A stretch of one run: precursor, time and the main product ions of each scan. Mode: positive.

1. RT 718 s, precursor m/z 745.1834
mz,intensity
745.1832,999
438.2923,90
409.2707,86
467.3124,81
496.3333,78
737.5028,62
447.2967,60
525.3531,59
380.2519,48
505.3369,48
621.4191,47
389.2545,47
679.4642,46
467.8136,44
117.0976,42
554.3751,40
496.8347,39
438.7947,38

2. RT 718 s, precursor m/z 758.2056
mz,intensity
460.3072,999
117.0981,882
175.1382,879
467.3128,809
431.2828,786
447.2972,777
409.2706,770
438.2912,749
547.3675,692
496.3317,650
723.4945,645
489.3274,639
433.2789,630
737.5024,622
518.3465,591
679.4647,559
756.4926,555
525.3564,540

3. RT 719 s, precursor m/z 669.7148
mz,intensity
666.2082,999
666.7101,889
226.9563,790
666.4606,740
667.4420,634
667.2023,559
158.9688,517
666.9620,486
117.0977,373
667.1241,288
467.3077,281
533.3538,277
656.4399,269
667.7088,245
621.4025,242
460.3089,238
504.3322,226
548.3608,226

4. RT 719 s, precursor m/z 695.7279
mz,intensity
692.7161,999
695.7255,674
692.9684,625
692.4667,538
693.2198,463
693.4681,230
681.4589,133
681.7091,132
693.7216,125
681.9581,86
226.9554,68
409.2695,64
525.3528,56
682.2148,56
467.3105,53
496.3275,52
555.3675,49
438.2923,47

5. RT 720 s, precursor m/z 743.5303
mz,intensity
467.3133,999
737.5051,969
438.2917,943
496.3317,892
679.4611,816
563.3781,759
505.3374,740
447.2960,720
380.2496,709
409.2696,707
525.3530,700
389.2544,675
740.5021,654
621.4178,633
117.0976,627
175.1381,595
467.8145,581
496.8338,554

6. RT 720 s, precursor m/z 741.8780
mz,intensity
438.2918,999
467.3124,994
409.2690,851
496.3333,753
525.3532,714
447.2956,702
380.2492,663
737.5037,658
679.4610,572
117.0971,564
621.4189,545
389.2550,543
505.3385,515
563.3773,498
554.3732,498
467.8136,487
525.8527,402
438.7909,385

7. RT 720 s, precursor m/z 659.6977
mz,intensity
659.6967,999
656.4412,164
656.1902,116
446.2899,73
656.6964,70
525.3566,61
467.3119,61
645.1793,57
656.9384,54
554.3781,50
657.4452,48
511.3441,47
497.3149,45
651.4326,44
598.4009,44
313.2010,39
419.2664,39
525.8553,38

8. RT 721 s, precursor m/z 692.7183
mz,intensity
692.7162,999
438.2918,154
689.4531,145
525.3509,144
226.9574,140
409.2692,138
690.1417,129
496.8376,128
496.3272,121
690.8008,121
467.3108,120
554.3712,118
525.8591,113
547.3663,108
679.4551,105
690.4661,102
505.3363,99
554.8785,98

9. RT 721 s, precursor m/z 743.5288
mz,intensity
467.3111,999
438.2903,907
496.3313,794
737.5034,788
679.4619,762
409.2694,686
447.2930,685
525.3528,636
621.4191,612
505.3352,593
563.3765,573
117.0967,557
380.2486,541
554.3740,464
389.2522,464
467.8150,428
496.8326,398
740.5062,397

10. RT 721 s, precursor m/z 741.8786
mz,intensity
496.3327,999
438.2900,961
467.3121,909
447.2943,834
409.2708,829
737.5024,799
525.3535,754
679.4587,699
505.3354,678
621.4200,649
117.0972,617
380.2492,600
554.3752,571
563.3785,529
438.7934,473
467.8109,468
496.8336,462
389.2542,461

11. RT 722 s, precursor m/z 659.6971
mz,intensity
659.6951,999
656.1922,110
656.4379,102
409.2688,58
424.2708,56
656.6984,51
438.2897,49
657.4259,48
117.0962,47
175.1374,46
447.2959,43
482.3203,40
540.3564,40
446.2870,39
496.3375,38
380.2515,37
584.8852,37
504.3337,36

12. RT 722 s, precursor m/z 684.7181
mz,intensity
681.7072,999
681.9595,772
681.4595,580
682.2102,485
684.7186,383
682.4595,257
682.7141,134
670.4508,105
670.6996,78
670.9584,76
554.3766,37
682.9518,34
438.2902,32
681.2211,32
380.2487,30
681.1389,30
505.3385,29
671.2011,29

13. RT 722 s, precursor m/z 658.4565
mz,intensity
656.4380,999
656.1927,710
655.9407,582
656.9409,448
656.6981,368
175.1392,348
424.2738,336
226.9575,324
482.3132,305
446.2919,304
438.2903,299
133.0891,283
157.1271,277
496.8341,267
417.2699,266
576.3855,260
489.3219,242
583.3956,242

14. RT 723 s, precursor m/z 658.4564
mz,intensity
656.4373,999
656.1902,772
655.9401,759
656.6990,500
569.3850,385
226.9553,384
446.2845,375
656.9373,374
525.3547,371
438.2905,342
562.3630,314
431.2953,265
511.3430,258
447.2867,250
409.2664,239
651.4398,232
117.0983,226
157.1289,226

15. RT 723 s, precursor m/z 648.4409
mz,intensity
648.4412,999
645.4353,338
645.1855,205
645.6851,171
646.4276,118
646.9336,77
644.9310,76
496.3328,76
438.2915,56
518.3409,54
504.3307,52
489.3271,50
547.3646,47
646.7827,45
380.2535,44
431.2815,43
634.4301,43
460.3072,42

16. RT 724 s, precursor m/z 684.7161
mz,intensity
681.7079,999
681.9585,761
681.4570,542
682.2097,539
684.7209,486
682.4584,209
670.9510,101
670.4504,94
670.7029,88
682.7094,74
496.3314,68
117.0976,58
671.2006,45
389.2544,44
438.2910,43
681.2164,42
682.9606,39
681.6398,38

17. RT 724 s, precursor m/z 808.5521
mz,intensity
808.5573,999
117.0977,60
504.3351,47
409.2691,40
447.2898,37
563.3728,36
446.2926,35
745.1744,35
795.5452,34
759.5141,34
175.1380,33
533.3494,32
438.7927,32
475.3044,32
591.3929,32
446.7868,31
496.3358,31
467.3156,31

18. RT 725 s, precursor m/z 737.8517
mz,intensity
447.2944,999
117.0979,903
467.3118,892
438.2923,840
389.2545,808
621.4205,779
409.2704,778
496.3326,734
563.3769,710
679.4614,707
505.3365,664
525.3572,646
380.2491,543
554.3765,527
175.1380,512
735.4560,455
186.1308,410
157.1095,385

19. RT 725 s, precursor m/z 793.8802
mz,intensity
793.8802,999
744.8488,142
745.1871,123
745.5153,101
117.0975,49
409.2730,48
453.2984,46
511.3410,46
99.0874,45
419.2654,45
737.5025,44
540.3615,42
482.3217,41
467.3127,41
157.1291,41
438.2898,40
447.2910,40
496.3366,39

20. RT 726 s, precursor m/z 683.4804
mz,intensity
681.7094,999
681.9608,756
681.4603,732
680.9651,101
680.4660,87
681.2164,74
680.7186,74
670.4551,70
438.2889,67
447.2955,66
670.7067,60
525.3538,59
467.3142,56
670.9474,52
681.1479,51
409.7753,45
554.3792,41
612.4213,39

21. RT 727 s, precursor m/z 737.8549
mz,intensity
447.2976,999
438.2897,959
409.2690,944
389.2544,912
117.0967,903
467.3117,899
505.3358,856
496.3308,796
679.4626,769
175.1380,761
563.3776,759
380.2499,607
621.4172,571
157.1272,569
525.3518,552
554.3752,512
186.1296,455
583.3978,452

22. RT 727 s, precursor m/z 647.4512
mz,intensity
644.9339,999
647.4428,863
645.1804,588
645.4376,551
496.3281,527
645.6836,520
438.2921,463
431.2837,398
467.8145,387
525.3517,384
583.4023,382
175.1380,369
540.3632,351
402.2561,345
533.3459,327
409.7764,323
380.2467,318
351.2304,312

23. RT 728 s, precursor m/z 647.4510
mz,intensity
645.1869,999
175.1380,726
525.3569,615
645.4304,615
547.3629,566
644.9231,547
467.3122,542
460.3028,518
612.4072,513
496.3308,494
431.2772,486
645.6805,465
554.3667,460
562.3704,431
446.2882,423
117.0974,421
319.1762,418
576.3839,406

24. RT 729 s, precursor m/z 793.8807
mz,intensity
793.8809,999
745.1849,102
744.8436,82
424.2780,79
467.3120,65
409.2705,64
745.5186,61
511.3348,58
569.3802,56
438.2913,54
99.0873,54
540.3613,53
554.3741,52
453.2936,50
482.3187,49
117.0968,48
395.2506,48
737.5027,46

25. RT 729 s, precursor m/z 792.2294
mz,intensity
117.0978,999
467.3124,836
175.1377,821
744.8469,759
679.4634,665
453.2953,659
745.1824,639
157.1279,619
737.5062,590
496.3271,580
482.3169,579
511.3383,575
554.3733,559
540.3558,554
99.0870,529
563.3727,512
447.2996,501
424.2732,498

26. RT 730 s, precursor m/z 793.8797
mz,intensity
793.8807,999
438.2913,65
117.0972,61
540.3564,57
482.3166,56
745.1835,52
157.1281,52
745.5128,50
496.3336,48
453.2972,42
482.8164,42
525.3534,41
744.8420,41
186.1291,41
424.2744,41
175.1380,40
745.8496,39
467.3095,38

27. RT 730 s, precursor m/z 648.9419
mz,intensity
648.9392,999
647.4277,236
424.2747,109
554.3752,106
438.2954,104
460.3047,88
117.0978,87
646.4343,78
525.3504,78
447.2960,77
467.3127,73
380.7494,71
409.2709,71
583.8967,69
489.3255,67
612.9250,67
548.3633,67
375.2343,66

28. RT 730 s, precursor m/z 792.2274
mz,intensity
175.1378,999
117.0980,667
424.2756,663
511.3384,653
157.1274,633
737.5007,618
679.4576,608
745.1803,607
744.8502,600
482.3164,579
409.2696,577
438.2923,533
496.3341,533
569.3837,522
453.2960,514
447.2955,511
389.2537,481
467.3161,470

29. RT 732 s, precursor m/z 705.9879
mz,intensity
703.7199,999
703.4826,712
702.7302,642
702.9717,642
702.4859,635
704.4782,625
157.1278,581
117.0973,474
548.3589,409
525.3548,399
703.9719,397
549.3578,355
703.2252,355
226.9534,352
519.8370,334
177.1187,331
133.0929,322
704.2227,315

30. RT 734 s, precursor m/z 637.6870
mz,intensity
637.6835,999
226.9581,245
634.4291,185
438.2901,161
635.4161,160
525.3489,138
635.9109,134
447.2932,132
467.3091,126
117.0988,123
409.2713,117
554.8670,114
438.7982,111
583.3865,100
634.9194,99
612.9197,95
525.8589,92
621.4176,91

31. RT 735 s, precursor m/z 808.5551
mz,intensity
808.5543,999
117.0965,83
99.0874,52
795.5446,52
447.2955,50
504.3336,47
446.2891,46
621.4275,46
753.5040,45
417.2707,44
562.3748,43
737.5062,43
563.3779,43
533.8500,41
475.3140,40
115.0814,39
157.1272,39
467.3151,39

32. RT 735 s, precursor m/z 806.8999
mz,intensity
737.5010,999
117.0970,950
175.1390,932
446.2874,610
115.0795,522
467.3098,474
157.1128,465
679.4604,455
504.8269,452
563.3806,452
417.7704,440
695.4512,440
133.0913,431
504.3301,425
496.8302,416
738.5104,407
795.5511,404
417.2659,395

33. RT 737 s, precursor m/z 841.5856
mz,intensity
841.5834,999
117.0970,296
496.3339,248
554.3737,214
438.2842,205
838.2386,187
641.4344,161
467.3138,159
837.9110,158
795.5489,155
409.2748,154
496.8281,144
525.3518,141
186.1299,138
409.7678,128
525.8589,127
438.8009,124
612.4041,116

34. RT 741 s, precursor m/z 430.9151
mz,intensity
158.9696,999
90.9830,602
226.9554,509
184.8938,51

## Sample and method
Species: Mus musculus
MS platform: impact
Study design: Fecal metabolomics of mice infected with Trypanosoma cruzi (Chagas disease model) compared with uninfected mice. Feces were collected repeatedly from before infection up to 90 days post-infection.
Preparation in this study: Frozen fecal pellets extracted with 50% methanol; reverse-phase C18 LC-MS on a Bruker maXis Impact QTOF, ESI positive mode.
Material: feces
Treatment: Trypanosoma cruzi infection (CL+Luc)
Health: Chagas disease (infected)
Time: day 3 post-infection
Extract: 50% methanol
Latitude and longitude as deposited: 32.84 N, 117.26 W
Method: LC-MS C18 positive ESI, maXis Impact
Infection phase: post
Keywords: Chagas, fecal, Trypanosoma cruzi
